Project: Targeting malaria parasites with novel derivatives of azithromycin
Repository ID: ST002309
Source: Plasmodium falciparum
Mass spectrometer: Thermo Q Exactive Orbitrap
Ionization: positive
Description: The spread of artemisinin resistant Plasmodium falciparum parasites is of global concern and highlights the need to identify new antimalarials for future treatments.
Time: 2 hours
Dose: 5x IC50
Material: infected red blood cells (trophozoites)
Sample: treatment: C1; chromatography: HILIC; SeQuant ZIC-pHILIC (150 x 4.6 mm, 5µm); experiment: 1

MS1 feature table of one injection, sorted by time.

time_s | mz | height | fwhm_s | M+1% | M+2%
875 | 148.077 | 1.1e5 | 7 | - | -
875 | 315.054 | 6.6e4 | 10 | - | -
875 | 373.233 | 6.4e4 | 10 | - | -
875 | 249.983 | 6.1e4 | 8 | - | -
875 | 178.123 | 2.7e4 | 21 | - | -
876 | 148.083 | 1.9e5 | 7 | - | -
876 | 410.140 | 1.8e5 | 7 | - | -
876 | 177.127 | 8.7e4 | 9 | - | -
876 | 285.069 | 7.9e4 | 9 | - | -
876 | 497.199 | 7.7e4 | 11 | - | -
876 | 148.110 | 7.0e4 | 13 | - | -
876 | 323.145 | 6.6e4 | 14 | - | -
876 | 258.110 | 6.5e4 | 10 | - | -
876 | 212.062 | 6.3e4 | 8 | - | -
876 | 353.108 | 6.2e4 | 5 | - | -
876 | 374.036 | 6.1e4 | 6 | - | -
876 | 304.114 | 6.0e4 | 13 | - | -
876 | 232.081 | 3.1e4 | 11 | - | -
877 | 148.044 | 1.1e5 | 9 | - | -
877 | 110.071 | 1.1e5 | 38 | - | -
877 | 328.111 | 9.8e4 | 9 | - | -
877 | 340.192 | 6.3e4 | 5 | - | -
877 | 251.164 | 4.6e4 | 21 | - | -
877 | 193.028 | 4.5e4 | 11 | - | -
878 | 149.057 | 1.6e5 | 13 | - | -
878 | 333.177 | 1.4e5 | 14 | - | -
878 | 475.325 | 1.1e5 | 13 | - | -
878 | 293.072 | 1.1e5 | 9 | - | -
878 | 361.183 | 1.1e5 | 13 | - | -
878 | 253.121 | 1.0e5 | 12 | - | -
878 | 462.107 | 8.9e4 | 9 | - | -
878 | 375.090 | 6.4e4 | 5 | - | -
878 | 157.074 | 5.1e4 | 16 | - | -
878 | 131.034 | 4.6e4 | 13 | - | -
878 | 760.583 | 2.8e4 | 10 | - | -
879 | 440.125 | 1.6e5 | 7 | - | -
879 | 359.148 | 1.3e5 | 10 | - | -
879 | 405.197 | 9.0e4 | 8 | - | -
879 | 452.211 | 8.8e4 | 10 | - | -
879 | 100.112 | 8.7e4 | 4 | - | -
879 | 340.302 | 8.5e4 | 20 | - | -
879 | 701.493 | 8.0e4 | 10 | - | -
879 | 484.089 | 7.5e4 | 7 | - | -
879 | 345.127 | 7.1e4 | 5 | - | -
879 | 340.081 | 5.9e4 | 9 | - | -
879 | 599.402 | 2.7e4 | 11 | - | -
880 | 302.565 | 1.0e5 | 20 | - | -
880 | 343.306 | 9.6e4 | 33 | - | -
880 | 472.378 | 8.2e4 | 361 | - | -
880 | 349.766 | 7.7e4 | 12 | - | -
880 | 150.027 | 7.7e4 | 64 | - | -
880 | 336.067 | 5.1e4 | 10 | - | -
880 | 346.047 | 2.5e4 | 10 | - | -
881 | 148.070 | 2.0e5 | 12 | - | -
881 | 179.107 | 1.0e5 | 7 | - | -
881 | 486.130 | 7.1e4 | 10 | - | -
881 | 453.408 | 6.1e4 | 12 | - | -
881 | 183.065 | 2.9e4 | 6 | - | -
882 | 413.288 | 1.3e5 | 39 | - | -
882 | 274.103 | 1.3e5 | 12 | - | -
882 | 508.112 | 1.0e5 | 10 | - | -
882 | 530.093 | 8.4e4 | 14 | - | -
882 | 381.130 | 6.7e4 | 9 | - | -
882 | 212.122 | 4.3e4 | 15 | - | -
882 | 504.098 | 3.0e4 | 4 | - | -
882 | 502.096 | 2.8e4 | 6 | - | -
883 | 350.105 | 1.1e5 | 10 | - | -
883 | 100.112 | 8.1e4 | 5 | - | -
883 | 147.123 | 5.6e4 | 4 | - | -
883 | 524.076 | 5.1e4 | 8 | - | -
883 | 677.148 | 4.8e4 | 5 | - | -
883 | 340.315 | 4.0e4 | 16 | - | -
883 | 177.055 | 3.1e4 | 7 | - | -
883 | 355.043 | 2.8e4 | 9 | - | -
883 | 261.156 | 2.7e4 | 7 | - | -
884 | 403.112 | 5.7e4 | 6 | - | -
884 | 191.590 | 5.5e4 | 7 | - | -
884 | 383.041 | 2.1e5 | 15 | - | -
884 | 152.032 | 1.7e5 | 17 | - | -
884 | 552.077 | 1.3e5 | 11 | - | -
884 | 285.241 | 9.4e4 | 12 | - | -
884 | 574.057 | 8.4e4 | 14 | - | -
884 | 207.998 | 6.8e4 | 10 | - | -
884 | 88.076 | 4.7e4 | 9 | - | -
885 | 214.006 | 2.0e5 | 10 | - | -
885 | 681.517 | 1.8e5 | 617 | - | -
885 | 358.208 | 9.6e4 | 11 | - | -
885 | 245.186 | 8.1e4 | 167 | - | -
885 | 352.055 | 7.7e4 | 14 | - | -
885 | 405.023 | 6.3e4 | 7 | - | -
885 | 596.038 | 5.4e4 | 8 | - | -
885 | 372.089 | 2.9e4 | 7 | - | -
885 | 377.030 | 2.6e4 | 10 | - | -
886 | 351.250 | 1.3e5 | 5 | - | -
886 | 358.164 | 1.2e5 | 12 | - | -
886 | 147.028 | 1.1e5 | 15 | - | -
886 | 383.115 | 1.0e5 | 3 | - | -
886 | 340.216 | 1.0e5 | 634 | - | -
886 | 100.112 | 9.0e4 | 4 | - | -
886 | 316.111 | 5.5e4 | 8 | - | -
886 | 147.050 | 4.5e4 | 6 | - | -
886 | 130.012 | 3.2e4 | 18 | - | -
887 | 151.048 | 7.9e4 | 12 | - | -
887 | 203.139 | 6.7e4 | 11 | - | -
887 | 365.105 | 6.7e4 | 13 | - | -
887 | 123.055 | 6.2e4 | 21 | - | -
887 | 573.251 | 6.2e4 | 5 | - | -
887 | 383.217 | 6.1e4 | 11 | - | -
887 | 293.146 | 5.9e4 | 9 | - | -
887 | 338.093 | 5.8e4 | 6 | - | -
887 | 211.108 | 2.5e4 | 10 | - | -
888 | 219.026 | 1.3e5 | 12 | - | -
888 | 408.094 | 1.2e5 | 13 | - | -
888 | 386.112 | 1.1e5 | 17 | - | -
888 | 114.091 | 8.7e4 | 9 | - | -
888 | 253.998 | 7.2e4 | 5 | - | -
888 | 157.170 | 6.3e4 | 16 | - | -
888 | 360.076 | 5.1e4 | 7 | - | -
889 | 101.071 | 1.9e5 | 13 | - | -
889 | 144.982 | 1.0e5 | 10 | - | -
889 | 227.064 | 9.7e4 | 13 | - | -
889 | 257.152 | 7.8e4 | 38 | - | -
889 | 424.069 | 7.6e4 | 11 | - | -
889 | 235.080 | 4.8e4 | 10 | - | -
890 | 128.070 | 5.2e4 | 12 | - | -
890 | 347.043 | 5.2e4 | 6 | - | -
890 | 131.047 | 4.5e4 | 7 | - | -
890 | 369.025 | 2.6e4 | 5 | - | -
891 | 205.082 | 1.8e5 | 14 | - | -
891 | 191.040 | 1.4e5 | 12 | - | -
891 | 315.128 | 1.3e5 | 9 | - | -
891 | 178.059 | 9.1e4 | 12 | - | -
891 | 130.033 | 8.0e4 | 7 | - | -
891 | 130.063 | 5.9e4 | 7 | - | -
891 | 85.048 | 3.9e4 | 18 | - | -
891 | 130.087 | 2.6e4 | 17 | - | -
892 | 128.953 | 1.7e5 | 12 | - | -
892 | 409.154 | 7.9e4 | 14 | - | -
892 | 249.045 | 4.3e4 | 8 | - | -
893 | 147.031 | 1.4e5 | 15 | - | -
893 | 147.102 | 1.0e5 | 13 | - | -
893 | 144.927 | 5.1e4 | 12 | - | -
893 | 201.087 | 2.8e4 | 11 | - | -
893 | 172.133 | 2.5e4 | 9 | - | -
894 | 195.080 | 1.4e5 | 14 | - | -
894 | 331.755 | 1.3e5 | 37 | - | -
894 | 209.165 | 1.1e5 | 31 | - | -
894 | 100.112 | 9.4e4 | 41 | - | -
894 | 340.302 | 8.9e4 | 385 | - | -
894 | 346.060 | 8.0e4 | 4 | - | -
894 | 130.060 | 8.0e4 | 15 | - | -
894 | 219.097 | 7.0e4 | 10 | - | -
894 | 194.085 | 6.5e4 | 17 | - | -
894 | 456.351 | 5.4e4 | 29 | - | -
894 | 389.096 | 5.3e4 | 13 | - | -
895 | 165.054 | 4.1e4 | 11 | - | -
895 | 366.533 | 4.0e4 | 8 | - | -
896 | 277.229 | 1.8e5 | 64 | - | -
896 | 199.991 | 1.5e5 | 13 | - | -
896 | 452.359 | 7.0e4 | 30 | - | -
896 | 239.983 | 6.5e4 | 6 | - | -
896 | 453.409 | 6.2e4 | 47 | - | -
896 | 498.401 | 5.7e4 | 8 | - | -
896 | 112.087 | 4.9e4 | 6 | - | -
896 | 340.315 | 4.0e4 | 14 | - | -
896 | 435.331 | 3.7e4 | 11 | - | -
897 | 285.119 | 6.9e4 | 21 | - | -
897 | 340.180 | 6.0e4 | 9 | - | -
897 | 212.056 | 5.4e4 | 15 | - | -
897 | 212.068 | 5.0e4 | 14 | - | -
897 | 370.984 | 4.8e4 | 10 | - | -
897 | 327.009 | 4.7e4 | 8 | - | -
897 | 215.965 | 4.7e4 | 13 | - | -
897 | 340.204 | 4.5e4 | 24 | - | -
897 | 444.043 | 4.2e4 | 6 | - | -
897 | 146.081 | 3.1e4 | 14 | - | -
898 | 355.010 | 1.3e5 | 12 | - | -
898 | 112.050 | 9.7e4 | 13 | - | -
898 | 212.062 | 6.6e4 | 20 | - | -
898 | 532.011 | 5.0e4 | 4 | - | -
898 | 272.233 | 4.8e4 | 20 | - | -
898 | 216.985 | 4.2e4 | 8 | - | -
898 | 227.138 | 4.0e4 | 12 | - | -
898 | 156.102 | 3.4e4 | 43 | - | -
898 | 738.623 | 2.9e4 | 33 | - | -
899 | 378.071 | 1.8e5 | 14 | - | -
899 | 533.079 | 1.1e5 | 13 | - | -
899 | 453.055 | 7.4e4 | 9 | - | -
899 | 212.128 | 6.4e4 | 15 | - | -
899 | 278.034 | 4.0e4 | 5 | - | -
899 | 488.048 | 4.0e4 | 7 | - | -
899 | 267.083 | 4.0e4 | 6 | - | -
900 | 311.046 | 1.5e5 | 11 | - | -
900 | 431.072 | 1.1e5 | 13 | - | -
900 | 173.021 | 9.3e4 | 15 | - | -
900 | 349.001 | 6.6e4 | 10 | - | -
900 | 372.004 | 5.3e4 | 7 | - | -
900 | 376.991 | 4.9e4 | 9 | - | -
901 | 333.028 | 2.1e5 | 12 | - | -
901 | 172.001 | 2.0e5 | 10 | - | -
901 | 116.034 | 1.8e5 | 20 | - | -
901 | 195.003 | 1.1e5 | 12 | - | -
901 | 271.104 | 9.6e4 | 18 | - | -
901 | 363.187 | 7.2e4 | 13 | - | -
901 | 289.064 | 6.0e4 | 6 | - | -
901 | 227.199 | 5.1e4 | 13 | - | -
901 | 350.022 | 4.0e4 | 7 | - | -
902 | 245.562 | 1.7e5 | 11 | - | -
902 | 193.983 | 1.1e5 | 13 | - | -
902 | 88.039 | 8.8e4 | 13 | - | -
902 | 264.039 | 4.9e4 | 7 | - | -
902 | 172.133 | 3.1e4 | 11 | - | -
902 | 162.076 | 3.0e4 | 12 | - | -
903 | 360.060 | 6.6e4 | 10 | - | -
903 | 306.058 | 5.8e4 | 7 | - | -
904 | 330.238 | 3.4e4 | 12 | - | -
905 | 251.164 | 5.3e4 | 11 | - | -
905 | 302.565 | 3.8e4 | 5 | - | -
906 | 310.062 | 4.7e4 | 9 | - | -
906 | 682.518 | 4.0e4 | 27 | - | -
906 | 412.231 | 3.9e4 | 13 | - | -
906 | 354.026 | 3.5e4 | 12 | - | -
907 | 332.044 | 8.4e4 | 9 | - | -
907 | 358.029 | 6.1e4 | 14 | - | -
907 | 329.006 | 3.9e4 | 8 | - | -
907 | 326.280 | 3.8e4 | 16 | - | -
907 | 437.212 | 3.4e4 | 16 | - | -
907 | 213.178 | 3.4e4 | 7 | - | -
908 | 267.095 | 8.5e4 | 15 | - | -
908 | 380.012 | 4.0e4 | 13 | - | -
908 | 304.248 | 3.5e4 | 10 | - | -
908 | 235.080 | 3.2e4 | 15 | - | -
909 | 211.084 | 2.1e5 | 17 | - | -
909 | 151.097 | 3.9e4 | 4 | - | -
909 | 289.077 | 3.5e4 | 7 | - | -
909 | 212.012 | 3.5e4 | 15 | - | -
910 | 337.051 | 6.4e4 | 10 | - | -
910 | 204.134 | 6.0e4 | 10 | - | -
910 | 226.116 | 3.8e4 | 6 | - | -
910 | 698.543 | 2.7e4 | 15 | - | -
911 | 287.096 | 1.2e5 | 12 | - | -
911 | 87.055 | 1.2e5 | 13 | - | -
911 | 347.025 | 7.2e4 | 10 | - | -
911 | 283.069 | 4.1e4 | 11 | - | -
911 | 344.149 | 3.3e4 | 10 | - | -
911 | 147.113 | 3.2e4 | 20 | - | -
912 | 242.090 | 6.3e4 | 10 | - | -
912 | 400.244 | 5.8e4 | 40 | - | -
912 | 266.147 | 4.7e4 | 13 | - | -
912 | 265.114 | 4.3e4 | 7 | - | -
912 | 229.088 | 3.1e4 | 4 | - | -
912 | 130.086 | 3.0e4 | 8 | - | -
912 | 212.122 | 2.9e4 | 20 | - | -
912 | 377.166 | 2.7e4 | 8 | - | -
913 | 192.999 | 1.4e5 | 13 | - | -
913 | 172.170 | 7.3e4 | 33 | - | -
913 | 199.007 | 6.0e4 | 11 | - | -
913 | 316.161 | 5.8e4 | 34 | - | -
913 | 320.510 | 5.4e4 | 5 | - | -
913 | 134.058 | 4.5e4 | 5 | - | -
913 | 296.116 | 4.3e4 | 7 | - | -
913 | 218.111 | 4.1e4 | 9 | - | -
913 | 136.589 | 4.1e4 | 8 | - | -
913 | 312.217 | 4.0e4 | 33 | - | -
913 | 130.966 | 3.7e4 | 10 | - | -
914 | 652.052 | 1.2e5 | 12 | - | -
914 | 418.204 | 1.1e5 | 14 | 30 | -
914 | 325.043 | 1.1e5 | 12 | - | -
914 | 183.065 | 4.9e4 | 6 | - | -
914 | 88.076 | 4.0e4 | 5 | - | -
914 | 630.070 | 1.5e5 | 14 | 24 | -
914 | 214.980 | 5.8e4 | 9 | - | -
914 | 208.973 | 5.6e4 | 8 | - | -
914 | 331.060 | 4.8e4 | 7 | - | -
914 | 212.068 | 2.7e4 | 6 | - | -
915 | 625.114 | 1.1e5 | 11 | 12 | -
915 | 306.075 | 4.0e4 | 12 | - | -
915 | 162.076 | 3.4e4 | 11 | - | -
915 | 344.049 | 3.3e4 | 5 | - | -
915 | 168.946 | 3.0e4 | 12 | - | -
916 | 122.586 | 1.6e5 | 21 | - | -
916 | 480.261 | 1.0e5 | 16 | 41 | -
916 | 646.043 | 6.1e4 | 13 | - | -
916 | 455.254 | 5.2e4 | 9 | - | -
917 | 668.025 | 6.2e4 | 12 | - | -
917 | 674.032 | 4.5e4 | 9 | - | -
917 | 282.121 | 3.8e4 | 7 | - | -
917 | 190.107 | 3.2e4 | 18 | - | -
918 | 322.066 | 8.2e4 | 12 | - | -
918 | 130.159 | 8.2e4 | 43 | - | -
918 | 690.006 | 4.6e4 | 9 | - | -
918 | 204.087 | 3.5e4 | 11 | - | -
919 | 128.953 | 1.0e5 | 20 | - | -
919 | 219.097 | 1.0e5 | 13 | - | -
919 | 184.920 | 5.2e4 | 11 | - | -
919 | 216.063 | 3.6e4 | 11 | - | -
920 | 146.165 | 1.9e5 | 75 | - | -
920 | 276.166 | 1.8e5 | 16 | - | -
920 | 144.927 | 1.5e5 | 24 | - | -
920 | 263.052 | 1.2e5 | 13 | - | -
920 | 227.152 | 5.4e4 | 35 | - | -
920 | 315.096 | 3.2e4 | 5 | - | -
921 | 300.084 | 2.1e5 | 16 | - | -
921 | 272.172 | 1.5e5 | 26 | - | -
921 | 202.107 | 4.6e4 | 15 | - | -
921 | 448.051 | 3.8e4 | 7 | - | -
921 | 338.040 | 3.8e4 | 7 | - | -
921 | 363.174 | 2.9e4 | 6 | - | -
922 | 285.035 | 6.6e4 | 10 | - | -
922 | 453.292 | 4.3e4 | 27 | - | -
922 | 322.990 | 3.4e4 | 10 | - | -
922 | 145.142 | 3.0e4 | 13 | - | -
923 | 171.100 | 1.1e5 | 28 | - | -
923 | 371.036 | 4.7e4 | 9 | - | -
923 | 314.075 | 3.4e4 | 12 | - | -
923 | 252.144 | 3.1e4 | 12 | - | -
923 | 701.493 | 3.0e4 | 17 | - | -
923 | 340.180 | 2.9e4 | 9 | - | -
924 | 349.054 | 1.3e5 | 12 | - | -
924 | 276.119 | 7.8e4 | 15 | - | -
924 | 200.894 | 3.9e4 | 9 | - | -
924 | 351.752 | 3.7e4 | 9 | - | -
924 | 114.055 | 3.3e4 | 6 | - | -
924 | 285.742 | 3.1e4 | 6 | - | -
924 | 235.117 | 3.0e4 | 14 | - | -
925 | 136.062 | 3.4e4 | 8 | - | -
925 | 451.022 | 3.3e4 | 13 | - | -
926 | 472.000 | 8.7e4 | 13 | - | -
926 | 253.079 | 6.6e4 | 17 | - | -
926 | 286.116 | 3.7e4 | 6 | - | -
926 | 503.948 | 3.1e4 | 11 | - | -
926 | 221.042 | 3.1e4 | 25 | - | -
926 | 205.085 | 2.9e4 | 7 | - | -
926 | 453.258 | 2.7e4 | 6 | - | -
926 | 137.046 | 2.6e4 | 7 | - | -
927 | 465.992 | 1.3e5 | 17 | - | -
927 | 509.956 | 4.8e4 | 8 | - | -
927 | 493.982 | 3.7e4 | 9 | - | -
927 | 212.135 | 3.3e4 | 6 | - | -
928 | 450.018 | 2.0e5 | 14 | - | -
928 | 160.901 | 1.3e5 | 30 | - | -
928 | 291.035 | 4.7e4 | 13 | - | -
928 | 275.062 | 4.1e4 | 6 | - | -
928 | 313.017 | 3.2e4 | 7 | - | -
929 | 231.136 | 1.1e5 | 8 | - | -
929 | 194.033 | 9.6e4 | 35 | - | -
929 | 340.328 | 8.8e4 | 8 | - | -
929 | 487.974 | 7.7e4 | 16 | - | -
929 | 212.129 | 7.6e4 | 7 | - | -
929 | 288.119 | 5.6e4 | 10 | - | -
929 | 231.190 | 3.5e4 | 8 | - | -
929 | 199.611 | 3.3e4 | 18 | - | -
930 | 209.069 | 1.0e5 | 28 | - | -
930 | 231.073 | 8.8e4 | 16 | - | -
930 | 231.066 | 4.4e4 | 13 | - | -
931 | 390.198 | 7.6e4 | 13 | - | -
931 | 152.056 | 3.3e4 | 12 | - | -
931 | 249.164 | 2.7e4 | 11 | - | -
931 | 525.930 | 2.7e4 | 7 | - | -
932 | 429.040 | 1.1e5 | 15 | 18 | -
932 | 100.112 | 8.0e4 | 25 | - | -
932 | 340.315 | 4.2e4 | 27 | - | -
932 | 251.004 | 3.5e4 | 11 | - | -
932 | 372.117 | 3.4e4 | 9 | - | -
933 | 398.215 | 1.6e5 | 14 | - | -
933 | 213.048 | 1.2e5 | 15 | - | -
933 | 269.053 | 1.1e5 | 15 | - | -
933 | 569.055 | 5.2e4 | 17 | - | -
933 | 591.037 | 5.2e4 | 9 | - | -
933 | 173.081 | 4.2e4 | 16 | - | -
933 | 226.180 | 4.0e4 | 14 | - | -
933 | 177.055 | 3.2e4 | 7 | - | -
934 | 442.185 | 1.9e5 | 15 | 24 | -
934 | 347.085 | 8.8e4 | 10 | - | -
934 | 436.171 | 7.5e4 | 14 | - | -
934 | 292.114 | 7.3e4 | 12 | - | -
934 | 381.079 | 5.2e4 | 13 | - | -
934 | 173.056 | 4.7e4 | 8 | - | -
935 | 252.048 | 1.1e5 | 31 | - | -
935 | 305.027 | 8.7e4 | 12 | - | -
935 | 176.103 | 5.5e4 | 14 | - | -
936 | 346.047 | 7.7e4 | 24 | - | -
936 | 374.096 | 6.1e4 | 8 | - | -
936 | 233.042 | 3.5e4 | 22 | - | -
936 | 399.217 | 3.4e4 | 11 | - | -
937 | 164.008 | 1.7e5 | 15 | - | -
937 | 223.946 | 8.2e4 | 16 | - | -
937 | 327.009 | 6.4e4 | 14 | - | -
937 | 243.038 | 4.7e4 | 7 | - | -
937 | 212.056 | 4.4e4 | 7 | - | -
937 | 461.199 | 4.2e4 | 6 | - | -
937 | 227.131 | 3.7e4 | 6 | - | -
937 | 128.032 | 3.1e4 | 11 | - | -
937 | 607.009 | 2.8e4 | 15 | - | -
938 | 185.990 | 7.0e4 | 16 | - | -
938 | 160.097 | 3.3e4 | 6 | - | -
939 | 283.045 | 1.2e5 | 12 | - | -
939 | 321.001 | 8.4e4 | 10 | - | -
939 | 205.082 | 7.0e4 | 12 | - | -
939 | 364.965 | 6.8e4 | 10 | - | -
